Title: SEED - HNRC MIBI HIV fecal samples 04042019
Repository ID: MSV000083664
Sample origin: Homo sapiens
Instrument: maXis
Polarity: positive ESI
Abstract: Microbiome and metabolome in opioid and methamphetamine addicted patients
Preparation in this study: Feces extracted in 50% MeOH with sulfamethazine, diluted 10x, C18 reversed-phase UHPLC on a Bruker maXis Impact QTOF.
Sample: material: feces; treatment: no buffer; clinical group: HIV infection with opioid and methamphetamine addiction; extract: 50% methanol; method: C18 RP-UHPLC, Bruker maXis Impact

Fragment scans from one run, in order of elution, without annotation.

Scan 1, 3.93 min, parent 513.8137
strong (>30%): 133.088 89.061 177.115 144.079
medium (5-30%): 166.091 198.967 221.140 369.065 327.090 325.073 124.083 242.958 247.054 229.154 371.083 131.074 233.074 488.596 129.105 120.083 387.077 110.074 80.056 189.123

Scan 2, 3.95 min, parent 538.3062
strong (>30%): 538.306
weak (<5%): 133.088 89.061 144.079 177.115 535.297 535.799 166.092 221.142 536.301 188.107 134.092

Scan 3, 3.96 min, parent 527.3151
strong (>30%): 133.088 89.061 177.115
medium (5-30%): 144.080 221.140 166.092 131.072 102.069 134.091 124.083 175.099 87.045 80.056 188.106 525.304 155.101
weak (<5%): 375.203 73.028 391.204 287.154 178.120 199.097 265.171 111.076 523.281 90.065 419.233 393.217

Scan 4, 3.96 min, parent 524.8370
strong (>30%): 133.087 89.061 177.115 144.079
medium (5-30%): 221.142 124.082 166.092 87.045 155.101 435.222 479.252 134.091 131.071 287.154
weak (<5%): 463.259 178.121 481.273 102.069 243.124 523.282 129.104 188.104 117.091 80.054 159.097 146.096 331.179 90.063

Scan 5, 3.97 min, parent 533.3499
strong (>30%): 133.088 89.061 177.115 144.079
medium (5-30%): 166.092 221.142 102.068 124.082
weak (<5%): 131.074 122.065 178.118 525.297 284.143 283.183 155.102 265.170 437.240 84.083 303.150 136.082 188.106 196.085 218.107 287.154 435.224 513.282 129.108 203.107

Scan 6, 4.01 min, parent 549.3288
strong (>30%): 133.088 89.061 177.115 144.080
medium (5-30%): 221.144 166.092 102.068 87.045 124.081 134.093 265.172
weak (<5%): 479.259 178.120 155.103 391.204 305.164 523.286 80.056 129.103 146.098 331.173 188.102 437.250 463.261 117.093 199.102 90.065 349.187

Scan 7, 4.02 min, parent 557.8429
strong (>30%): 133.088 89.061 144.079 177.116
medium (5-30%): 166.093 221.141 188.106 102.068 134.093 129.103 131.072 110.073 87.044 159.095 287.154 155.103 191.109 124.082 120.082 463.258 265.169
weak (<5%): 86.096

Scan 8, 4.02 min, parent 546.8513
strong (>30%): 133.088 89.061 177.116
medium (5-30%): 144.080 87.046 221.144 134.091 146.098 124.081 198.060 226.127 377.212 107.073 419.233 155.102 166.093 86.098 201.129
weak (<5%): 159.104 129.105 73.029 80.055 135.098 84.081 199.097 515.920

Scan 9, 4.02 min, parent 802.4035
strong (>30%): 529.287 284.145 412.207 530.290 256.149
medium (5-30%): 246.148 274.124 228.140 802.404 285.147 413.209 229.122 315.153 371.179 432.234 125.072 257.152 301.173 531.294 512.259 159.093 187.089
weak (<5%): 557.261 685.320 430.216 275.127 433.232 384.212

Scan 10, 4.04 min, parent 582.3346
strong (>30%): 582.334
weak (<5%): 133.088 89.061 144.079 579.327 177.115 166.092 579.822 221.143 580.329 188.106

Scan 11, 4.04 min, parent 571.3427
strong (>30%): 133.088 89.061 177.115 144.079
medium (5-30%): 166.092 221.144 131.072 87.046 102.070 175.100 569.322 178.118 124.082
weak (<5%): 90.065 134.093 435.231 146.096 188.104 265.169 155.103 331.182 375.210 567.312 419.234 547.637 391.201 210.125 349.190

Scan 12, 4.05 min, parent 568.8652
strong (>30%): 133.088 89.061 177.115
medium (5-30%): 144.079 221.144 166.092 134.092 80.056 124.083 175.100 287.151 547.300 155.102 87.045
weak (<5%): 210.120 129.107 178.118 435.227 102.069 463.260 131.073 146.094 479.259 188.110 567.304 191.106 547.638 136.074

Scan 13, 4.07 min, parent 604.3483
strong (>30%): 604.348
medium (5-30%): 133.089
weak (<5%): 144.080 177.116 89.061 166.094 601.339 601.842 188.107 221.142 602.343 210.122

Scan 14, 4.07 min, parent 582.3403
strong (>30%): 582.336 133.088
medium (5-30%): 89.062 177.115 124.082 102.070 80.056 146.095 73.030 90.064 87.047
weak (<5%): 155.101 134.092 166.095 221.144 579.329 111.074 229.160 129.104 558.035 115.076 120.084 159.103 136.077 73.067 455.252 567.303 580.369

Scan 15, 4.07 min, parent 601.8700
strong (>30%): 133.088 89.061 177.116 144.080 166.093
medium (5-30%): 188.107 221.142 178.119 134.091 210.120 131.073 136.077 265.170 567.301 102.069 243.126 331.181
weak (<5%): 155.103 523.292 301.127 90.065

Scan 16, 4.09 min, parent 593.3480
strong (>30%): 344.181 343.174 593.347
medium (5-30%): 345.184 468.260 469.266 591.332
weak (<5%): 470.271 466.245 467.251 346.187

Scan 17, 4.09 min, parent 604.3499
strong (>30%): 604.349
medium (5-30%): 133.089 89.062 177.116 144.079
weak (<5%): 166.092 134.093 124.083 601.337 221.143 601.839 80.056 102.070 86.099 136.077 178.119 146.096 602.346 120.083 344.185 175.102 210.121 155.100 481.277 159.099 574.949 464.223 265.170

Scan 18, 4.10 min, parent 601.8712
strong (>30%): 133.089 89.061 177.117
medium (5-30%): 80.056 124.083 102.070 155.103 144.081 86.099 221.144 131.072 120.082 73.029 146.098 87.047 166.092 159.101 210.122 129.106 577.322
weak (<5%): 331.180 136.080 507.287 181.104 178.121 168.112 188.106 151.076

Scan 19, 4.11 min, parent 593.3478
strong (>30%): 470.276 344.181 343.174 345.188 593.347
medium (5-30%): 471.280 468.260 469.267 346.192 591.332
weak (<5%): 166.090 466.245 472.282 126.094 467.252 180.106 285.167

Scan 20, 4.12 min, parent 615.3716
strong (>30%): 492.258 133.088 202.088 89.061 493.264 327.174 177.115 144.079
medium (5-30%): 367.175 315.176 365.155 366.166 148.076 190.088 490.244 613.318 491.246 323.176 448.269 221.141 129.104 325.159 120.085 87.045 281.169 328.180 134.092 313.162

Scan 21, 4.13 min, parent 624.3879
strong (>30%): 622.044
medium (5-30%): 540.019
weak (<5%): 478.000 558.032 393.980 133.089 476.006 456.001

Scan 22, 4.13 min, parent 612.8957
strong (>30%): 492.262 133.089 89.061 202.088 190.088 177.116 490.244 365.154 327.173
medium (5-30%): 367.171 180.108 591.657 315.174 493.270 144.083 124.082 102.070 366.165 591.339 591.997 491.246 281.167 131.074 84.082 136.080 287.154 166.090 470.278

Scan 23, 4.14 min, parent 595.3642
strong (>30%): 470.277 345.190 595.364 471.280
medium (5-30%): 344.182 346.193 343.174 166.090
weak (<5%): 593.347 472.283 126.094 180.106 468.261 469.266

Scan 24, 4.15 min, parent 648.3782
strong (>30%): 648.378
medium (5-30%): 133.088
weak (<5%): 166.093 144.079 177.115 89.061 645.367 221.144 645.867 188.109 525.304 391.196 178.115 126.094 646.365 134.090 375.212 419.236 131.073

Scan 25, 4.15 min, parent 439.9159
strong (>30%): 439.914 437.910 438.243
medium (5-30%): 89.062 177.117 133.087 144.080 277.100 113.099 174.079 233.075 166.093 437.248 435.238 189.050 409.183 145.024

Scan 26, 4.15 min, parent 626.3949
strong (>30%): 623.047
medium (5-30%): 624.050 466.246 467.250 89.062 133.088 541.022 591.332 468.257
weak (<5%): 102.069 606.339 592.337 559.036 177.117 479.005 80.056 124.084 622.043 301.162 134.092 343.177 87.046 155.103 476.007 477.001 542.014 606.010 125.992

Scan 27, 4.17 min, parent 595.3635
strong (>30%): 470.276 345.189 595.364 471.279
medium (5-30%): 344.182 346.193 343.174 593.349 166.090
weak (<5%): 468.259 472.284 126.094 180.106 347.195 469.268 303.178

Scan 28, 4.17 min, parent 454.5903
strong (>30%): 144.080 452.915 177.114 133.087 89.061 166.093 437.237 313.160
medium (5-30%): 233.075 189.044 196.089 221.143 437.908 301.160 218.099

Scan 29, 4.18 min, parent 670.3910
strong (>30%): 670.390
medium (5-30%): 144.081
weak (<5%): 177.116 166.094 89.061 133.088 210.122 667.378 221.144 668.871 188.108 667.887 613.365 136.078 243.130 331.180 135.089 353.192 254.144 215.147 370.221 359.186

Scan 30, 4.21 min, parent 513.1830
strong (>30%): 513.184
medium (5-30%): 385.061 198.969 327.090 371.081 242.959
weak (<5%): 365.055 386.070 289.110 396.336 431.209 303.090 173.079 224.947 372.082 328.094 156.082 301.158 387.059 353.073 347.040 125.099 309.077 367.149

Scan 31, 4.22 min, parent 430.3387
strong (>30%): 430.338
medium (5-30%): 128.073 273.227 161.134 412.325
weak (<5%): 156.104 135.121 133.109

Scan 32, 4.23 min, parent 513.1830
strong (>30%): 513.181 198.968 385.057
medium (5-30%): 511.164 371.083 242.960 327.094 386.067 303.082 372.082 328.083 224.950
weak (<5%): 70.066 353.072 200.964 387.064 510.325 369.063

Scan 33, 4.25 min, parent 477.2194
strong (>30%): 220.976 202.965 331.086 251.129
medium (5-30%): 89.059 151.111 252.131 441.205 169.121 233.117
weak (<5%): 222.974 349.095 203.966 133.087 204.965 221.987 332.092 442.204 375.205 223.119 333.080 313.078 177.115

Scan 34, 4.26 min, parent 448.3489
strong (>30%): 430.338 431.342
medium (5-30%): 273.226 128.072 448.349 110.073 255.213
weak (<5%): 274.230 161.136 432.346 109.105 126.092

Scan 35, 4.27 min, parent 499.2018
strong (>30%): 499.202 371.080 198.968
medium (5-30%): 327.090 242.958 497.187
weak (<5%): 372.083 224.946 373.082 369.065 353.075 328.095 200.966 199.969 189.088 497.275 192.110 329.093 133.086 245.168 289.109 496.600 260.967 196.948 243.960 309.080

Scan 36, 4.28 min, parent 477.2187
strong (>30%): 220.975 249.112 202.964 251.128
medium (5-30%): 331.086 127.113 329.070 250.116 167.106 109.102 233.114 221.117 123.006 265.108 169.121 252.130 151.111 221.979 222.975
weak (<5%): 313.076 441.199 349.097 204.961 203.967 333.085 89.061 69.071 223.125

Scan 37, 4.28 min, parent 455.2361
strong (>30%): 127.113 109.102 111.118 69.070
medium (5-30%): 128.117 129.128
weak (<5%): 180.982 83.087 453.242 120.083 453.309 301.145

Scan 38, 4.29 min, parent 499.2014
strong (>30%): 497.185 499.199 371.079 198.967 327.089 242.959
medium (5-30%): 369.064 372.083 373.080 328.092 191.104 224.946
weak (<5%): 370.072 127.113 189.090 89.061 353.070 243.959 133.086 244.960 309.074 289.106 199.965 287.091 109.103

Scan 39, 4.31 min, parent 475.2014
strong (>30%): 249.112 220.975
medium (5-30%): 202.964 250.114 251.126 167.106 127.113 109.102 331.085 265.108 329.069 347.078
weak (<5%): 221.115 287.141 347.162 267.120 139.001 330.070 123.006 83.087 252.133 305.091 110.105 457.185 111.117

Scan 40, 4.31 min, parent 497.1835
strong (>30%): 497.183 198.966
medium (5-30%): 371.079 325.072 369.064 327.087 242.956 224.947 326.076
weak (<5%): 494.233 127.112 372.078 189.088 370.068 495.233 111.119 243.956 109.099 210.958 353.074 328.098 120.079 199.971 373.063 283.091

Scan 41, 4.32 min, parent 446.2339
strong (>30%): 343.168 344.173 191.105
medium (5-30%): 430.338 126.091 297.162 301.144 266.128 121.066 285.162 431.340 83.084 236.119 331.168 124.077 428.321 345.180 302.142 429.319 125.086
weak (<5%): 392.221 330.161 128.070 313.152 164.072 175.073 180.103 346.196

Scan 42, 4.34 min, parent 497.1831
strong (>30%): 497.182 198.966 325.072 371.075 369.061 495.167
medium (5-30%): 242.956 327.085 370.066 372.082 224.945
weak (<5%): 326.075 127.113 109.102 494.230 495.232 287.086 111.116 199.970 210.962 189.089 328.096 243.960 414.343 283.087 329.083 196.044 289.103

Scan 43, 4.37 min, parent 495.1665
strong (>30%): 495.166 369.061 198.965 325.073 371.076 242.956
medium (5-30%): 327.083 493.179 192.948 210.959 283.090 127.112 370.064 339.078 201.077 372.081 287.089 129.103 199.969 228.969 301.099 109.102 110.973 327.186 326.071 185.085 189.087 255.099

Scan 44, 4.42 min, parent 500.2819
strong (>30%): 500.282 380.333
medium (5-30%): 381.335 497.182 198.966 371.076 325.075
weak (<5%): 327.085 242.956 372.073 382.343 272.123 498.186 125.096 373.066 319.160

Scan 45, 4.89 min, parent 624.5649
strong (>30%): 622.029
medium (5-30%): 623.031 540.005
weak (<5%): 477.987 558.016 393.971 475.995 413.978

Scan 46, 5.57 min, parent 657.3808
strong (>30%): 657.381
weak (<5%): 435.251

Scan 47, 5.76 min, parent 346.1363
strong (>30%): 136.921 154.932
medium (5-30%): 172.942 323.119 138.917 341.131
weak (<5%): 307.107 190.953 156.927 210.888 137.921 225.151 261.175 305.104

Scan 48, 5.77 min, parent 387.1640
strong (>30%): 136.921 154.931
medium (5-30%): 305.109 341.130 323.120 172.943 138.919
weak (<5%): 192.880 272.835 342.135 308.857 190.954 290.847 306.113 261.172 307.103 156.928 243.165

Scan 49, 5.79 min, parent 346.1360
strong (>30%): 136.921 154.932
medium (5-30%): 172.943 305.110 323.117
weak (<5%): 341.133 138.919 243.161 190.954 225.152 261.173 210.893

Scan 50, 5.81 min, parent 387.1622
strong (>30%): 136.922 154.932
medium (5-30%): 305.109 172.942 341.129 323.122 192.879
weak (<5%): 190.954 272.834 225.153 138.919 359.136 324.124 308.857 261.178 306.116 342.133

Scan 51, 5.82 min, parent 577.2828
strong (>30%): 311.126
medium (5-30%): 142.939 312.129 313.126
weak (<5%): 329.135
